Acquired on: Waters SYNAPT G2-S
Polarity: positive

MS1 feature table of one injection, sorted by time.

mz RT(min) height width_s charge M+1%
228.233 8.47 1.4e3 5 - -
722.499 8.47 4.6e2 4 1 65
766.534 8.47 3.5e2 6 - -
678.477 8.48 1.4e3 4 - -
268.300 8.48 1.3e3 3 - -
722.508 8.48 6.2e2 4 1 48
634.452 8.50 2.5e3 4 1 21
590.428 8.50 2.4e3 7 1 44
598.416 8.50 4.7e2 4 - -
642.446 8.50 3.8e2 5 1 42
590.424 8.52 2.9e3 6 1 36
546.400 8.52 2.7e3 4 1 29
313.213 8.52 1.7e3 4 1 16
311.295 8.52 1.4e3 3 - -
329.187 8.52 4.2e2 5 - -
331.224 8.54 2.7e3 4 1 21
502.373 8.54 2.1e3 4 1 42
458.347 8.54 1.1e3 4 - -
441.320 8.54 1.0e3 4 - -
375.250 8.54 9.2e2 5 - -
227.128 8.54 7.3e2 4 - -
397.294 8.54 7.3e2 4 - -
271.156 8.54 4.4e2 3 - -
485.348 8.54 4.3e2 6 - -
171.150 8.55 4.9e2 23 - -
314.342 8.55 4.2e2 5 - -
566.382 8.57 5.1e3 5 1 34
369.348 8.57 7.2e2 5 - -
379.223 8.57 4.7e2 11 1 24
312.363 8.59 6.5e3 5 1 24
400.379 8.59 2.8e3 4 - -
350.267 8.59 1.6e3 8 - -
428.373 8.59 1.1e3 5 1 31
282.279 8.59 7.4e2 11 - -
335.123 8.59 4.2e2 7 - -
309.204 8.60 1.4e3 6 - -
363.251 8.60 1.0e3 7 - -
595.371 8.60 6.0e2 5 - -
551.343 8.60 4.8e2 9 - -
366.240 8.63 7.3e2 5 - -
810.426 8.63 4.2e2 6 - -
600.478 8.63 4.0e2 8 - -
592.401 8.65 4.9e2 8 - -
820.609 8.65 3.4e2 23 - -
820.599 8.67 9.7e2 5 - -
571.464 8.67 6.2e2 8 - -
297.240 8.68 3.0e3 5 - -
776.573 8.68 1.3e3 4 - -
444.406 8.68 7.7e2 3 - -
383.363 8.68 5.2e2 4 - -
598.629 8.68 4.2e2 25 - -
732.546 8.70 2.2e3 3 1 29
658.504 8.70 8.6e2 7 - -
228.232 8.70 7.5e2 3 - -
644.494 8.72 4.1e3 5 1 36
688.518 8.72 1.7e3 4 - -
600.468 8.74 6.2e3 5 1 36
672.526 8.74 1.2e3 5 - -
421.349 8.74 7.0e2 6 - -
818.597 8.74 4.2e2 8 - -
615.482 8.74 4.0e2 7 - -
547.358 8.75 5.2e2 5 - -
297.240 8.77 7.3e3 3 1 14
424.363 8.77 3.7e3 3 - -
133.087 8.77 1.0e3 6 - -
239.149 8.77 5.2e2 6 - -
401.243 8.77 4.9e2 6 - -
344.315 8.77 4.6e2 3 - -
341.267 8.79 2.9e3 4 1 23
319.285 8.79 2.5e3 3 - -
357.241 8.79 1.8e3 5 - -
151.097 8.79 1.8e3 4 - -
195.123 8.79 1.0e3 5 - -
737.260 8.79 7.1e2 11 - -
445.236 8.79 4.2e2 12 - -
177.113 8.79 4.0e2 5 - -
702.536 8.80 9.4e2 14 - -
352.321 8.80 9.1e2 3 - -
530.369 8.80 5.7e2 5 - -
305.245 8.80 4.7e2 20 - -
327.252 8.80 3.7e2 9 - -
391.281 8.80 3.5e2 4 - -
388.394 8.82 6.2e3 4 1 28
374.302 8.82 1.9e3 3 - -
509.324 8.82 3.4e2 9 - -
336.252 8.84 1.1e3 3 - -
486.341 8.84 8.6e2 4 - -
367.245 8.86 1.1e3 6 - -
465.378 8.86 6.5e2 15 - -
413.269 8.86 5.7e2 9 - -
443.220 8.87 8.0e2 7 - -
483.408 8.87 6.2e2 15 - -
549.407 8.87 4.4e2 10 - -
527.429 8.87 3.9e2 10 - -
710.506 8.90 7.4e2 5 - -
429.260 8.90 6.9e2 4 - -
798.556 8.90 6.5e2 6 - -
754.531 8.90 6.5e2 5 1 65
952.721 8.90 4.4e2 11 - -
702.543 8.90 4.3e2 9 - -
